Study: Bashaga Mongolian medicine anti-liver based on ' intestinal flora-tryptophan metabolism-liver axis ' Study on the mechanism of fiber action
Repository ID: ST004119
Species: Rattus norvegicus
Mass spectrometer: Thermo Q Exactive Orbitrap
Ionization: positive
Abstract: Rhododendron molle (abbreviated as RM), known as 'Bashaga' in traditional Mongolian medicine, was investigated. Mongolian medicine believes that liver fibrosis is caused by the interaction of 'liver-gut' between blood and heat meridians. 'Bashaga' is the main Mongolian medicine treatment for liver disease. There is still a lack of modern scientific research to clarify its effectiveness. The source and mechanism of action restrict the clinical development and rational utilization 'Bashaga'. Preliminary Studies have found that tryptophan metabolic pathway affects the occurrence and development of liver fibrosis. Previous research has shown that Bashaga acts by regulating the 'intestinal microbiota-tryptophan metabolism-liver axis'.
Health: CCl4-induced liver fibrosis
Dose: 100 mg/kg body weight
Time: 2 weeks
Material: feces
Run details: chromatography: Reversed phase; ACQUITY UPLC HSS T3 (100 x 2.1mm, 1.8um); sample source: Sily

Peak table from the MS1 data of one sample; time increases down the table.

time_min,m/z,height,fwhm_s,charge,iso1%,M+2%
8.79,499.3766,6.6e5,31,1,39,-
8.79,481.3289,5.4e5,9,-,-,-
8.79,176.1560,4.7e5,9,-,-,-
8.79,517.3875,3.6e5,13,-,-,-
8.79,192.0654,3.2e5,13,-,-,-
8.79,425.3045,2.2e5,26,-,-,-
8.79,566.3475,2.0e5,9,-,-,-
8.79,241.1949,2.0e5,20,-,-,-
8.79,117.9598,1.9e5,109,-,-,-
8.79,429.2989,1.8e5,13,-,-,-
8.79,273.2211,1.8e5,11,-,-,-
8.83,454.3375,8.5e5,15,-,-,-
8.83,369.2786,4.7e5,9,-,-,-
8.83,407.3306,4.3e5,13,-,-,-
8.83,387.2892,3.9e5,11,-,-,-
8.83,481.2925,3.2e5,24,-,-,-
8.83,508.3762,2.7e5,11,-,-,-
8.83,130.1638,2.5e5,28,-,-,-
8.83,483.3452,1.8e5,11,-,-,-
8.83,140.9855,1.8e5,54,-,-,-
8.83,414.3056,1.7e5,13,-,-,-
8.86,297.2787,2.0e6,35,1,22,-
8.86,401.3048,1.8e6,7,-,-,-
8.86,421.3462,1.4e6,11,1,34,-
8.86,209.1899,6.1e5,9,-,-,-
8.86,349.2348,5.8e5,20,-,-,-
8.86,196.0169,2.3e5,111,-,-,-
8.86,178.9908,2.2e5,118,-,-,-
8.86,291.2316,1.7e5,20,-,-,-
8.90,351.2892,1.2e6,7,-,-,-
8.90,361.2733,8.8e5,7,-,-,-
8.90,399.2715,3.9e5,9,-,-,-
8.90,110.5221,3.2e5,98,-,-,-
8.90,774.4837,3.0e5,15,-,-,-
8.90,631.3582,1.7e5,46,-,-,-
8.93,409.3312,2.2e6,11,1,29,-
8.93,423.3258,1.8e6,11,1,36,-
8.93,385.3463,1.2e6,80,1,33,-
8.93,410.3114,9.3e5,9,-,-,-
8.93,451.3538,8.3e5,22,1,26,-
8.93,398.2420,6.4e5,11,-,-,-
8.93,319.2244,6.1e5,13,-,-,-
8.93,200.2276,5.8e5,54,-,-,-
8.93,783.3925,5.7e5,24,-,-,-
8.93,247.1692,3.9e5,11,-,-,-
8.93,377.2634,2.4e5,35,-,-,-
8.93,872.4480,2.3e5,63,-,-,-
8.97,455.3519,1.6e6,11,1,29,-
8.97,382.3313,1.3e6,9,-,-,-
8.97,401.2684,5.7e5,9,-,-,-
8.97,330.3000,5.6e5,24,-,-,-
8.97,412.3653,5.0e5,32,-,-,-
8.97,433.3311,4.8e5,11,-,-,-
8.97,112.5200,4.6e5,24,-,-,-
8.97,201.9757,4.2e5,37,-,-,-
8.97,524.8618,3.4e5,11,-,-,-
8.97,191.1065,3.0e5,9,-,-,-
8.97,285.2787,2.5e5,7,-,-,-
8.97,151.0754,2.4e5,18,-,-,-
8.97,383.3670,2.0e5,24,-,-,-
8.97,327.2342,1.8e5,15,-,-,-
8.97,198.0172,1.8e5,105,-,-,-
9.01,515.3189,1.8e6,9,-,-,-
9.01,313.2734,1.3e6,9,-,-,-
9.01,331.2841,7.9e5,9,-,-,-
9.01,363.2890,7.0e5,9,-,-,-
9.01,457.3676,6.8e5,32,1,36,-
9.01,366.2849,6.3e5,9,-,-,-
9.01,305.2473,4.1e5,13,-,-,-
9.01,314.2686,2.4e5,13,-,-,-
9.01,239.2368,2.4e5,11,-,-,-
9.04,296.2582,1.7e6,9,-,-,-
9.04,286.2739,1.2e6,11,-,-,-
9.04,502.3463,8.8e5,11,2,53,-
9.04,456.2752,5.2e5,7,-,-,-
9.04,395.2403,3.7e5,9,-,-,-
9.04,775.4363,3.1e5,28,1,62,-
9.08,190.0499,2.2e6,11,-,-,-
9.08,469.2925,1.6e6,32,-,-,-
9.08,121.0286,1.3e6,11,-,-,-
9.08,480.3343,1.2e6,11,2,49,-
9.08,445.3676,1.1e6,9,-,-,-
9.08,568.4267,1.1e6,35,-,-,-
9.08,301.1408,9.6e5,6,-,-,-
9.08,212.1433,6.8e5,11,-,-,-
9.08,406.2951,5.1e5,15,-,-,-
9.08,827.4186,4.4e5,61,1,50,-
9.08,871.4447,4.1e5,58,-,-,-
9.08,915.4706,3.4e5,93,1,54,-
9.08,898.6077,3.4e5,9,-,-,-
9.08,338.2686,3.1e5,9,-,-,-
9.08,551.4243,2.1e5,13,-,-,-
9.08,384.2378,1.7e5,113,-,-,-
9.12,429.3732,7.7e5,26,1,35,-
9.12,458.3212,7.3e5,9,2,54,-
9.12,432.3140,6.7e5,9,-,-,-
9.12,322.2584,2.5e5,9,-,-,-
9.12,251.2367,1.9e5,11,-,-,-
9.12,203.9711,1.7e5,39,-,-,-
9.15,411.3623,1.4e6,32,-,-,-
9.15,199.1693,1.2e6,6,-,-,-
9.15,227.2004,1.2e6,6,-,-,-
9.15,157.1224,8.0e5,6,-,-,-
9.15,854.5819,5.8e5,11,-,-,-
9.15,780.5098,3.8e5,11,-,-,-
9.15,491.2742,3.6e5,24,-,-,-
9.15,300.2532,3.6e5,22,-,-,-
9.15,326.2688,3.5e5,17,-,-,-
9.15,546.3886,2.1e5,17,-,-,-
9.19,323.2730,1.9e6,9,-,-,-
9.19,337.2846,1.3e6,9,-,-,-
9.19,487.3754,1.3e6,11,1,33,-
9.19,249.1848,1.1e6,11,-,-,-
9.19,515.2774,9.0e5,9,-,-,-
9.19,263.2003,8.7e5,9,-,-,-
9.19,267.2681,6.6e5,9,-,-,-
9.19,195.1381,6.4e5,11,-,-,-
9.19,301.2734,6.2e5,9,-,-,-
9.19,245.2260,6.1e5,11,-,-,-
9.19,736.4829,6.1e5,9,-,-,-
9.19,223.1691,5.3e5,13,-,-,-
9.19,237.1847,4.0e5,9,-,-,-
9.19,303.2317,3.4e5,13,-,-,-
9.19,529.3497,2.9e5,41,-,-,-
9.19,470.2750,2.9e5,82,-,-,-
9.19,476.3457,2.5e5,9,-,-,-
9.19,219.2107,2.2e5,30,-,-,-
9.19,221.1535,1.8e5,20,-,-,-
9.19,226.0120,1.7e5,81,-,-,-
9.22,692.4566,1.3e6,11,-,-,-
9.22,810.5554,7.5e5,13,-,-,-
9.22,205.1587,7.2e5,9,-,-,-
9.22,513.3549,6.2e5,13,-,-,-
9.22,464.3455,5.4e5,9,-,-,-
9.22,112.5199,5.2e5,28,-,-,-
9.22,503.3342,4.9e5,24,-,-,-
9.22,453.2972,3.7e5,13,-,-,-
9.22,228.2323,3.1e5,17,-,-,-
9.22,526.3506,2.8e5,54,-,-,-
9.22,151.1118,2.7e5,9,-,-,-
9.22,130.1642,2.7e5,26,-,-,-
9.22,575.3921,2.5e5,19,-,-,-
9.22,307.2628,1.9e5,20,-,-,-
9.22,419.3517,1.7e5,20,-,-,-
9.26,648.4304,2.1e6,9,1,32,-
9.26,423.3256,1.5e6,9,1,31,-
9.26,397.3097,6.4e5,11,-,-,-
9.26,766.5291,5.9e5,9,-,-,-
9.26,149.0962,5.4e5,37,-,-,-
9.26,569.4307,4.7e5,37,-,-,-
9.26,653.3857,4.2e5,9,-,-,-
9.26,413.3046,3.9e5,11,-,-,-
9.26,644.4560,3.6e5,11,-,-,-
9.26,284.9107,2.7e5,35,3,64,-
9.26,259.2420,1.7e5,20,-,-,-
9.30,604.4050,1.6e6,9,-,-,-
9.30,328.3030,1.4e6,13,1,25,-
9.30,560.3790,1.2e6,9,-,-,-
9.30,353.2674,8.9e5,13,-,-,-
9.30,498.3999,7.0e5,9,-,-,-
9.30,200.2278,6.4e5,43,-,-,-
9.30,372.3703,6.2e5,75,-,-,-
9.30,306.2789,4.5e5,15,-,-,-
9.30,447.3465,4.2e5,11,-,-,-
9.30,403.2457,2.9e5,49,-,-,-
9.30,465.1646,1.9e5,24,-,-,-
9.33,455.3133,1.8e6,15,1,29,-
9.33,448.3415,1.8e6,6,-,-,-
9.33,524.3713,8.3e5,11,-,-,-
9.33,454.3738,7.8e5,9,-,-,-
9.33,511.3779,7.4e5,9,-,-,-
9.33,600.4322,6.6e5,11,-,-,-
9.33,450.3575,6.3e5,13,-,-,-
9.33,395.2228,3.2e5,17,-,-,-
9.33,433.3306,2.2e5,9,-,-,-
9.37,467.3129,2.4e6,11,1,29,-
9.37,135.1169,2.3e6,13,-,-,-
9.37,396.2193,2.3e6,11,1,24,-
9.37,139.1118,2.1e6,9,-,-,-
9.37,470.3235,2.0e6,9,-,-,-
9.37,118.0654,2.0e6,15,-,-,-
9.37,143.1067,2.0e6,9,-,-,-
9.37,357.2996,2.0e6,9,-,-,-
9.37,466.3052,1.9e6,9,-,-,-
9.37,396.2040,1.8e6,11,1,20,43
9.37,241.2160,1.6e6,9,-,-,-
9.37,427.3207,1.5e6,9,-,-,-
9.37,223.2056,1.5e6,9,-,-,-
9.37,129.0911,1.4e6,9,-,-,-
9.37,121.1014,1.3e6,17,-,-,-
9.37,205.1950,1.3e6,13,-,-,-
9.37,125.0963,1.1e6,9,-,-,-
9.37,339.2891,1.1e6,9,-,-,-
9.37,655.4578,8.8e5,9,-,-,-
9.37,123.1170,8.8e5,13,-,-,-
9.37,109.1016,8.6e5,26,-,-,-
9.37,437.2214,8.6e5,15,-,-,-
9.37,372.2895,8.5e5,9,-,-,-
9.37,536.3794,8.3e5,9,-,-,-
9.37,305.2686,8.0e5,9,-,-,-
